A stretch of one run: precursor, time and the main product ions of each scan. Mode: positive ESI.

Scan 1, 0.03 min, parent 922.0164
• 302.2184/6
• 622.0270/14
• 644.0359/6
• 683.8957/6
• 800.9151/6
• 882.7869/6
• 922.0150/100

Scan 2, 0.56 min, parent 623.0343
• 269.9389/4
• 289.9425/6
• 290.9227/4
• 291.9437/4
• 311.9465/4
• 329.9603/4
• 331.9515/8
• 333.9462/4
• 351.9593/8
• 353.9536/4
• 393.9674/21
• 413.9749/12
• 415.9706/13
• 455.9863/19
• 457.9832/5
• 475.9919/17
• 477.9905/32
• 478.9907/4
• 540.0062/80
• 541.0093/12
• 558.0168/28
• 559.0221/4
• 623.0391/100

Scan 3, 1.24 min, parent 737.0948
• 116.0709/21
• 622.0293/100
• 623.0295/12

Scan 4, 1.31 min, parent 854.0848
• 201.0365/16
• 203.0133/6
• 233.0640/100
• 234.0649/15
• 254.8020/4
• 297.1350/8
• 310.1501/6
• 344.1326/5
• 409.0166/6
• 475.0523/6
• 504.8863/5
• 518.9287/5
• 544.0752/6
• 549.9128/6
• 557.7538/4
• 564.0546/5
• 583.8331/4
• 585.2422/4
• 596.2000/5
• 613.3135/6
• 644.0093/15
• 650.0449/5
• 651.8532/5
• 681.8563/5
• 689.8166/4
• 727.9750/6
• 767.7679/5
• 808.9969/6

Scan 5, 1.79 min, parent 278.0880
• 97.0320/11
• 112.0406/14
• 114.0536/6
• 122.0580/9
• 127.0390/14
• 128.0376/6
• 130.0910/7
• 138.0542/16
• 138.0875/6
• 143.0568/11
• 150.0881/8
• 154.0527/21
• 158.0418/6
• 168.0609/7
• 170.0799/8
• 180.1011/9
• 194.0408/12
• 198.1129/16
• 212.0576/9
• 216.1220/100
• 217.1275/7
• 226.9091/13
• 243.9052/7
• 244.1172/31
• 244.9183/16
• 260.0781/7
• 262.1284/18
• 262.9340/50

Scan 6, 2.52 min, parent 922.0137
• 249.1143/7
• 305.0481/6
• 319.8643/5
• 622.0352/8
• 678.6011/5
• 719.5503/6
• 756.5065/7
• 761.9885/5
• 789.9969/12
• 800.6008/7
• 873.4913/5
• 905.6246/5
• 922.0130/100

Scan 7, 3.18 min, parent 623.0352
• 269.9359/4
• 287.9464/4
• 289.9450/7
• 290.9272/5
• 329.9582/5
• 331.9536/13
• 333.9490/5
• 351.9600/11
• 353.9550/5
• 373.9656/4
• 393.9707/25
• 395.9668/5
• 413.9776/17
• 415.9726/16
• 455.9875/21
• 457.9856/7
• 475.9949/24
• 477.9904/38
• 478.9896/4
• 540.0059/99
• 541.0079/13
• 558.0170/33
• 623.0312/100

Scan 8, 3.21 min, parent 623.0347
• 269.9373/6
• 287.9486/4
• 289.9443/6
• 331.9527/9
• 333.9513/4
• 351.9601/11
• 353.9549/5
• 373.9666/4
• 393.9706/24
• 413.9755/15
• 415.9729/14
• 455.9883/17
• 457.9831/7
• 475.9956/23
• 477.9893/34
• 478.9854/5
• 540.0057/100
• 541.0080/11
• 558.0165/30
• 559.0195/5
• 623.0325/92

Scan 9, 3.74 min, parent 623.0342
• 269.9366/4
• 289.9436/7
• 290.9275/6
• 291.9405/4
• 329.9594/4
• 331.9533/11
• 351.9608/10
• 353.9567/4
• 373.9642/4
• 391.9717/4
• 393.9708/21
• 395.9654/5
• 413.9748/14
• 415.9750/14
• 455.9867/17
• 457.9847/7
• 475.9948/20
• 477.9894/34
• 540.0058/88
• 541.0067/10
• 558.0162/31
• 559.0167/4
• 623.0313/100

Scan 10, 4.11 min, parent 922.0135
• 259.8442/5
• 542.7616/4
• 622.0507/5
• 678.3615/4
• 710.7811/4
• 757.5397/5
• 789.0194/4
• 857.7895/4
• 922.0099/100

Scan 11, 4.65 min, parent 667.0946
• 540.0026/12
• 622.0309/100
• 623.0296/15

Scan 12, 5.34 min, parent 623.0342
• 125.9919/3
• 245.9352/4
• 269.9370/4
• 287.9462/3
• 289.9423/7
• 290.9275/5
• 291.9377/4
• 329.9585/4
• 331.9551/11
• 333.9484/5
• 351.9574/9
• 353.9571/6
• 373.9655/4
• 393.9695/20
• 395.9673/4
• 413.9764/14
• 415.9735/14
• 455.9875/19
• 457.9827/4
• 475.9936/24
• 477.9890/36
• 478.9925/5
• 540.0058/86
• 541.0090/12
• 558.0164/29
• 559.0176/4
• 623.0316/100

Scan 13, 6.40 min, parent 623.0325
• 125.9914/5
• 248.9796/4
• 269.9362/5
• 287.9493/7
• 289.9433/6
• 290.9272/5
• 329.9574/5
• 331.9523/13
• 333.9490/5
• 351.9592/9
• 353.9543/6
• 373.9643/6
• 391.9753/4
• 393.9702/24
• 395.9655/5
• 413.9750/16
• 415.9723/13
• 455.9858/21
• 457.9809/8
• 475.9929/25
• 477.9886/38
• 540.0051/99
• 541.0071/13
• 558.0156/34
• 623.0319/100

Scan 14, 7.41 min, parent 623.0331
• 269.9358/4
• 287.9473/5
• 289.9445/8
• 329.9596/5
• 331.9547/13
• 333.9485/4
• 351.9596/10
• 353.9560/5
• 373.9643/6
• 393.9699/25
• 413.9761/15
• 415.9716/13
• 455.9867/19
• 457.9818/5
• 475.9928/24
• 477.9893/40
• 478.9921/4
• 540.0063/96
• 541.0099/12
• 558.0169/29
• 559.0190/4
• 623.0322/100

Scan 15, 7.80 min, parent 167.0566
• 104.9874/25
• 106.0642/13
• 133.0164/44
• 134.0139/18
• 138.0550/13
• 138.9936/12
• 150.0684/11
• 151.0227/100
• 152.0254/10
• 153.0285/12
• 167.0529/54

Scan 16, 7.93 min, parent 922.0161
• 249.1195/7
• 269.0956/13
• 283.0839/6
• 295.0857/7
• 326.1097/5
• 395.7071/6
• 465.1552/7
• 515.1443/5
• 521.3118/7
• 550.1774/6
• 560.1364/6
• 572.4191/6
• 581.4100/8
• 620.0820/6
• 622.0276/10
• 644.0219/6
• 653.1112/5
• 658.1791/6
• 673.1696/5
• 706.2178/6
• 708.7480/6
• 730.0429/7
• 758.2733/5
• 815.3632/6
• 848.2093/5
• 857.0770/6
• 884.8204/5
• 922.0178/100

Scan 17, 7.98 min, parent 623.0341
• 289.9437/7
• 331.9531/8
• 351.9574/6
• 353.9545/5
• 373.9622/5
• 393.9704/18
• 413.9775/10
• 415.9724/13
• 455.9881/15
• 457.9861/5
• 475.9951/21
• 477.9903/35
• 478.9855/5
• 540.0053/80
• 541.0074/12
• 558.0172/23
• 623.0324/100

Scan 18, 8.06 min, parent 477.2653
• 127.0379/7
• 153.1146/11
• 163.1037/7
• 173.0224/7
• 174.1361/6
• 191.1006/9
• 208.1325/8
• 213.0869/7
• 229.1668/8
• 248.1636/6
• 276.1690/6
• 286.1070/7
• 294.1676/29
• 295.1719/12
• 299.1318/6
• 303.1576/6
• 307.1321/6
• 309.1193/6
• 317.1460/7
• 374.6974/6
• 386.2049/8
• 390.1531/7
• 414.1927/13
• 431.1882/8
• 432.2050/100
• 433.2031/20
• 451.2165/6
• 477.2647/82

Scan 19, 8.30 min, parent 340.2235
• 110.0725/8
• 127.0621/6
• 144.0826/7
• 153.1389/100
• 154.1435/11
• 164.0742/7
• 166.0201/8
• 167.1510/6
• 172.9889/7
• 181.1311/17
• 182.0237/7
• 183.1522/7
• 197.1606/6
• 207.0899/9
• 208.0900/7
• 209.1299/17
• 210.0641/8
• 212.0037/7
• 213.9885/7
• 221.1269/6
• 235.0696/6
• 246.0659/6
• 247.8170/7
• 265.0223/6
• 271.0028/8
• 282.0930/7
• 312.1099/6
• 340.2227/15

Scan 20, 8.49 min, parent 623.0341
• 269.9379/5
• 274.9321/4
• 287.9466/5
• 289.9437/8
• 290.9285/6
• 291.9380/4
• 329.9581/6
• 331.9532/13
• 349.9625/5
• 351.9578/12
• 353.9570/4
• 373.9639/4
• 393.9714/23
• 413.9755/15
• 415.9745/13
• 455.9876/21
• 457.9820/9
• 475.9943/22
• 477.9897/40
• 478.9872/6
• 540.0056/100
• 541.0088/11
• 558.0165/31
• 559.0195/5
• 623.0318/94

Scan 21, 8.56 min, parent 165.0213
• 120.0814/24
• 124.0859/16
• 130.0178/19
• 132.9648/21
• 139.1249/17
• 150.9727/17
• 151.0218/100
• 156.9903/22
• 165.0210/26

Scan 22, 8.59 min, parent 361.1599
• 120.0660/8
• 129.0703/5
• 141.0647/5
• 145.9580/5
• 153.0652/5
• 154.0734/5
• 166.1284/5
• 181.0968/6
• 190.9824/5
• 197.0933/13
• 201.0249/5
• 209.0725/5
• 211.1111/8
• 215.0571/6
• 221.0444/5
• 222.0841/6
• 253.1125/6
• 261.1217/16
• 262.1231/8
• 277.1274/6
• 279.0834/5
• 307.0616/7
• 325.1600/5
• 335.0941/16
• 343.0859/5
• 345.0872/6
• 353.9573/6
• 361.1601/100

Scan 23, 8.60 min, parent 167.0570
• 120.0789/14
• 122.9904/14
• 131.9634/11
• 133.0116/18
• 137.0034/11
• 138.0562/16
• 139.1182/15
• 149.0432/32
• 149.0748/15
• 150.0489/15
• 150.9041/11
• 151.0231/100
• 152.0253/26
• 167.0557/74

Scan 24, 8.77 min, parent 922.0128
• 225.0773/7
• 239.1361/6
• 240.0208/7
• 287.1047/5
• 299.0104/5
• 322.1278/5
• 342.2784/6
• 437.0968/6
• 471.1082/5
• 493.8503/5
• 494.6816/5
• 557.9532/7
• 567.9937/7
• 573.6936/5
• 622.0421/28
• 624.1566/5
• 641.5717/5
• 644.0187/5
• 653.0212/5
• 665.4114/6
• 675.7098/7
• 678.1921/5
• 678.8120/5
• 792.4419/6
• 825.8370/5
• 827.7397/5
• 922.0076/100

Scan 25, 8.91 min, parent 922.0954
• 226.0233/4
• 279.0913/5
• 301.0732/100
• 302.0750/19
• 323.0565/6
• 653.1288/4

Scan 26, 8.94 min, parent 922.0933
• 129.0686/4
• 140.0684/5
• 241.1568/4
• 257.0734/7
• 267.1109/17
• 300.8301/4
• 301.0127/5
• 301.0755/100
• 302.0762/7
• 303.0749/4
• 319.0172/4
• 323.1047/6
• 327.1515/5
• 353.0045/4
• 377.0407/5
• 438.1379/6
• 491.9066/5
• 513.0021/4
• 558.9342/5
• 567.1196/4
• 600.9688/4
• 601.1694/4
• 678.9718/6
• 752.9360/5
• 760.2592/4
• 790.0201/5
• 826.9479/4
• 922.0990/11

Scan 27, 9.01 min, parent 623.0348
• 204.9743/4
• 287.9482/6
• 289.9420/6
• 290.9273/4
• 291.9379/5
• 329.9602/4
• 331.9529/15
• 333.9507/5
• 349.9626/4
• 351.9606/9
• 353.9556/4
• 373.9638/4
• 393.9706/21
• 395.9648/5
• 413.9760/13
• 415.9745/15
• 455.9884/21
• 457.9842/5
• 475.9934/23
• 477.9879/34
• 478.9878/4
• 540.0051/85
• 541.0093/9
• 558.0184/30
• 559.0182/5
• 623.0314/100

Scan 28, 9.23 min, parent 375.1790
• 108.0837/8
• 111.0430/6
• 128.0696/5
• 148.9604/5
• 151.9985/5
• 153.0336/5
• 153.0525/5
• 183.0746/10
• 199.1186/5
• 209.1231/6
• 211.1080/7
• 212.1095/6
• 225.0855/18
• 225.1274/6
• 243.0730/11
• 245.0209/5
• 258.9767/5
• 261.1107/24
• 282.9780/5
• 293.1396/5
• 311.1310/5
• 321.1265/6
• 321.8682/5
• 327.1854/5
• 335.2000/6
• 355.9511/5
• 373.2216/5
• 375.1756/100

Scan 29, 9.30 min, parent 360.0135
• 113.1079/29
• 127.0471/38
• 141.0671/27
• 141.1147/21
• 150.9588/24
• 151.0851/27
• 160.0748/34
• 161.1323/21
• 191.9927/25
• 192.9789/21
• 197.1265/29
• 211.0822/30
• 211.1091/34
• 217.9970/21
• 228.0524/20
• 236.0256/31
• 242.8526/26
• 247.0909/100
• 248.1025/23
• 251.8432/32
• 253.9871/20
• 270.1240/31
• 273.1049/21
• 288.9847/26
• 313.1959/22
• 313.7136/21
• 321.7378/23
• 339.9311/24

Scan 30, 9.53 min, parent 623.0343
• 269.9349/4
• 287.9443/5
• 289.9425/6
• 290.9283/4
• 291.9414/4
• 309.9496/4
• 311.9440/5
• 329.9562/4
• 331.9532/10
• 351.9612/8
• 373.9659/4
• 393.9723/22
• 395.9658/6
• 413.9758/10
• 415.9709/14
• 455.9869/16
• 457.9803/6
• 475.9929/18
• 477.9893/32
• 540.0070/87
• 541.0070/9
• 558.0156/31
• 623.0323/100

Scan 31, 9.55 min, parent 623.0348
• 204.9731/4
• 247.9339/4
• 289.9439/4
• 290.9279/5
• 329.9567/4
• 331.9532/12
• 333.9500/4
• 349.9662/4
• 351.9609/9
• 352.9451/5
• 353.9581/4
• 393.9703/23
• 411.9800/4
• 413.9761/13
• 415.9735/10
• 455.9865/20
• 457.9824/9
• 475.9935/22
• 477.9878/43
• 540.0065/96
• 541.0090/12
• 558.0159/31
• 559.0153/5
• 623.0331/100

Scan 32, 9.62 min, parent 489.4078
• 110.0684/5
• 135.0809/10
• 167.0998/4
• 209.1175/6
• 214.9358/6
• 270.1137/5
• 279.8271/4
• 307.0638/6
• 329.1476/5
• 348.7459/4
• 353.9126/6
• 403.1925/4
• 428.3445/4
• 444.2713/4
• 444.3486/100
• 445.3496/28
• 446.3481/9
• 489.4073/44

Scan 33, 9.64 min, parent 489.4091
• 105.0020/7
• 175.0387/6
• 185.0689/5
• 211.0914/7
• 212.0878/5
• 215.9932/5
• 217.9737/6
• 219.8657/5
• 230.0919/6
• 235.1652/6
• 264.0450/7
• 290.0369/5
• 291.1134/5
• 333.9272/5
• 354.0989/7
• 369.2654/6
• 370.2836/6
• 407.0877/6
• 408.1689/5
• 426.3457/7
• 444.2962/13
• 444.3503/100
• 445.3565/29
• 446.3384/8
• 468.2549/6
• 477.1494/5
• 486.0664/6
• 489.4092/49

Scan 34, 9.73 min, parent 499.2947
• 103.0364/45
• 134.9454/44
• 179.0825/38
• 180.1666/39
• 185.0386/42
• 197.1384/56
• 234.9234/49
• 239.1305/41
• 258.2695/58
• 266.1669/100
• 266.2536/47
• 268.1137/40
• 276.1801/59
• 285.1225/44
• 288.1567/37
• 291.1041/40
• 293.0482/40
• 295.0965/48
• 299.9156/37
• 326.0864/40
• 329.0591/41
• 340.1345/46
• 346.1663/44
• 383.9964/41
• 439.3998/41
• 450.3660/44
• 456.3446/42
• 479.9721/42

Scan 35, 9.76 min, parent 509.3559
• 132.9870/6
• 134.9316/7
• 135.0814/7
• 147.9661/6
• 152.9441/6
• 162.0445/6
• 170.8815/7
• 179.1025/7
• 183.1027/7
• 186.0906/8
• 192.9948/8
• 199.1353/6
• 203.0671/6
• 226.1744/13
• 228.9858/6
• 237.0918/5
• 240.0719/6
• 266.1711/100
• 267.1712/25
• 276.9084/6
• 313.0644/9
• 317.1104/7
• 363.1745/7
• 426.0586/6
• 433.0722/7
• 463.7859/7
• 471.1537/6
• 507.3928/6

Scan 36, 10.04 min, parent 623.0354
• 245.9348/4
• 269.9384/4
• 287.9500/4
• 289.9442/7
• 290.9259/7
• 311.9467/5
• 329.9571/4
• 331.9545/10
• 351.9582/10
• 353.9612/4
• 373.9635/7
• 393.9694/23
• 395.9670/5
• 413.9778/13
• 415.9706/18
• 455.9882/22
• 457.9825/6
• 475.9926/26
• 477.9880/35
• 540.0052/98
• 541.0083/8
• 558.0149/38
• 623.0297/100

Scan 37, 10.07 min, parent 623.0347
• 248.9822/4
• 269.9345/5
• 287.9476/4
• 289.9426/6
• 290.9261/6
• 291.9375/5
• 311.9484/5
• 331.9556/9
• 333.9484/8
• 351.9594/6
• 353.9588/6
• 393.9706/27
• 413.9776/15
• 415.9733/15
• 455.9885/17
• 457.9838/7
• 475.9935/22
• 477.9882/39
• 540.0062/94
• 541.0097/10
• 558.0165/34
• 602.0229/4
• 623.0327/100

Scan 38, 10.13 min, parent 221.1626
• 120.1422/32
• 131.0392/24
• 155.9714/35
• 163.0804/22
• 169.0262/21
• 207.0295/100
• 208.0336/25
• 209.0097/33
• 216.9577/27
• 221.1620/42

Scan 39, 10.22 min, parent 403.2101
• 111.0522/6
• 119.0547/6
• 122.0694/7
• 133.9738/5
• 135.0795/6
• 136.0654/7
• 154.0628/6
• 161.0629/5
• 162.0078/6
• 172.0942/6
• 202.9975/6
• 225.9817/7
• 227.0663/10
• 242.9413/6
• 252.9488/8
• 259.0197/7
• 283.2675/12
• 303.1566/6
• 305.9779/6
• 308.3158/7
• 309.9412/6
• 334.9640/6
• 336.0323/6
• 341.2400/7
• 383.8767/7
• 395.9825/6
• 401.2157/6
• 403.2069/100

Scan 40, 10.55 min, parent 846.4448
• 119.0853/55
• 135.0802/15
• 281.1391/10
• 415.2139/53
• 416.2134/9
• 437.1932/100
• 438.1947/13

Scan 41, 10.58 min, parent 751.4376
• 156.9994/5
• 162.9992/4
• 176.0284/5
• 209.1181/8
• 221.0791/5
• 235.0793/5
• 245.1516/6
• 268.9422/5
• 283.8699/4
• 284.0396/6
• 305.2408/5
• 314.0335/4
• 319.0362/4
• 320.0233/4
• 337.1974/5
• 405.9711/4
• 437.1941/100
• 438.2047/22
• 475.2706/6
• 551.2651/4
• 569.3312/5
• 585.2692/7
• 613.2644/7
• 622.0292/4
• 659.2816/5
• 703.2816/5
• 749.2533/71
• 751.4373/5

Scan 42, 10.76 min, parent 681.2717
• 115.0142/5
• 125.0521/5
• 137.0610/4
• 176.0664/4
• 179.0002/5
• 215.1468/5
• 235.0872/5
• 237.2153/5
• 265.0701/5
• 307.1955/5
• 372.9908/4
• 395.0357/5
• 409.3001/4
• 414.1249/4
• 418.3222/5
• 437.1857/7
• 440.8322/5
• 446.1989/5
• 469.2007/5
• 545.2687/6
• 587.4130/4
• 591.2738/16
• 612.2575/5
• 635.2539/17
• 636.2631/4
• 679.0974/4
• 679.4793/5
• 681.2712/100

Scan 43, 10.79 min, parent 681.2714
• 111.0794/6
• 184.8955/7
• 191.1474/8
• 239.1234/5
• 251.1242/5
• 303.1357/6
• 305.1317/5
• 314.1732/7
• 321.2458/5
• 328.1105/7
• 339.2577/5
• 366.1559/5
• 374.1618/5
• 375.1135/6
• 390.1450/6
• 393.2746/6
• 410.2294/7
• 427.1205/5
• 437.1885/11
• 442.2765/6
• 467.1452/5
• 512.2149/6
• 545.2709/8
• 581.2848/6
• 591.2762/12
• 594.3130/8
• 622.0610/5
• 681.2715/100

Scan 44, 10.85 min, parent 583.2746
• 115.0792/8
• 124.1174/7
• 181.0831/5
• 207.0947/6
• 209.0461/9
• 209.0769/8
• 241.1144/5
• 253.1415/10
• 257.1356/8
• 264.8481/6
• 272.9385/7
• 273.1883/7
• 278.1729/7
• 281.1346/5
• 285.0278/6
• 299.3004/8
• 308.1379/6
• 308.2098/8
• 311.2234/6
• 315.1910/5
• 323.1536/8
• 337.2330/8
• 443.1444/5
• 519.8231/5
• 537.2763/7
• 539.5505/6
• 558.0187/9
• 583.2662/100

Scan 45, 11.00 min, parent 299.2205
• 95.0883/15
• 100.0764/4
• 101.0583/4
• 105.0757/11
• 109.0980/10
• 121.0989/6
• 133.1042/8
• 151.0993/5
• 159.1141/4
• 161.1260/4
• 179.1463/4
• 191.1374/4
• 196.9732/4
• 203.1765/4
• 204.1168/4
• 235.2030/4
• 235.2379/6
• 241.1026/6
• 256.1121/4
• 263.1325/5
• 282.3108/7
• 283.0289/7
• 286.0275/4
• 299.2195/100

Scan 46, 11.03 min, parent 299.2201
• 95.0474/8
• 109.0680/14
• 109.1013/10
• 111.0685/14
• 113.0637/7
• 119.0871/16
• 123.0844/12
• 133.1009/5
• 137.0984/6
• 161.0197/5
• 163.1563/5
• 171.1135/5
• 173.1321/5
• 185.1367/5
• 195.0393/5
• 200.1081/6
• 203.1753/6
• 205.1561/6
• 214.1022/5
• 215.1422/6
• 224.1233/6
• 229.0489/6
• 263.2364/8
• 281.0529/5
• 282.3123/11
• 283.0283/11
• 287.0118/6
• 299.2175/100

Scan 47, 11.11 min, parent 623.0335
• 269.9395/4
• 274.9293/4
• 289.9431/4
• 290.9248/7
• 331.9548/13
• 351.9642/6
• 373.9704/4
• 393.9732/17
• 395.9684/4
• 413.9748/6
• 415.9742/13
• 455.9884/20
• 457.9856/4
• 475.9908/19
• 477.9887/32
• 494.0044/4
• 540.0066/77
• 541.0098/9
• 558.0168/23
• 623.0314/100

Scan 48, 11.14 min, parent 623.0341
• 212.9171/5
• 269.9362/4
• 270.0013/4
• 287.9425/5
• 289.9413/7
• 290.9275/4
• 309.9550/4
• 329.9548/6
• 331.9534/15
• 333.9520/4
• 349.9662/5
• 351.9584/7
• 353.9536/6
• 373.9656/5
• 393.9713/27
• 413.9800/12
• 414.9816/4
• 415.9731/10
• 455.9865/28
• 457.9808/6
• 475.9910/18
• 477.9902/34
• 478.9797/4
• 519.9962/4
• 540.0067/82
• 541.0125/12
• 558.0151/25
• 623.0324/100

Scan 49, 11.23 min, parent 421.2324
• 120.0807/8
• 123.0413/8
• 139.1118/8
• 142.9441/5
• 146.9814/28
• 205.0972/5
• 221.0622/19
• 234.1187/6
• 237.1107/6
• 245.1366/7
• 291.1572/5
• 304.0830/6
• 311.0800/7
• 319.1919/7
• 321.1447/54
• 322.1419/8
• 333.1308/6
• 333.1876/6
• 335.2156/7
• 358.1364/7
• 362.1625/8
• 374.3158/5
• 375.1679/7
• 381.2962/7
• 382.3372/6
• 418.3503/5
• 419.3602/6
• 421.2318/100

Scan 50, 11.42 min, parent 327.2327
• 96.9968/5
• 109.1023/5
• 122.1044/6
• 142.0768/6
• 144.0789/8
• 145.0833/5
• 152.1137/5
• 153.0485/5
• 171.1181/5
• 180.1521/6
• 181.0813/7
• 183.0998/6
• 198.1002/5
• 213.1142/6
• 219.0121/6
• 221.2302/7
• 276.2638/7
• 280.1530/6
• 284.1304/5
• 300.7335/5
• 308.2273/5
• 325.2154/37
• 327.2284/100

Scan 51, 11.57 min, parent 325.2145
• 95.0500/2
• 95.0886/2
• 99.0622/2
• 103.0537/2
• 120.0793/2
• 125.0040/1
• 135.0845/1
• 137.0528/1
• 143.0763/1
• 151.1099/1
• 180.0991/2
• 193.1154/1
• 203.1818/2
• 206.1191/2
• 216.1785/1
• 225.1553/1
• 235.1336/2
• 253.1026/1
• 265.0949/3
• 266.1324/2
• 282.1605/2
• 288.2424/2
• 300.7476/2
• 323.1495/2
• 323.1996/3
• 325.2141/100

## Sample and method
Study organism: Colostethus panamansis
Mass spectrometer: maXis
Study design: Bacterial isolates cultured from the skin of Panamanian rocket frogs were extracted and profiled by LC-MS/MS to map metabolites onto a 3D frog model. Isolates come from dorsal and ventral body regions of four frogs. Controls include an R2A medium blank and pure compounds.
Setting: ventral skin
Extract: ethyl acetate
Medium: R2A broth
Data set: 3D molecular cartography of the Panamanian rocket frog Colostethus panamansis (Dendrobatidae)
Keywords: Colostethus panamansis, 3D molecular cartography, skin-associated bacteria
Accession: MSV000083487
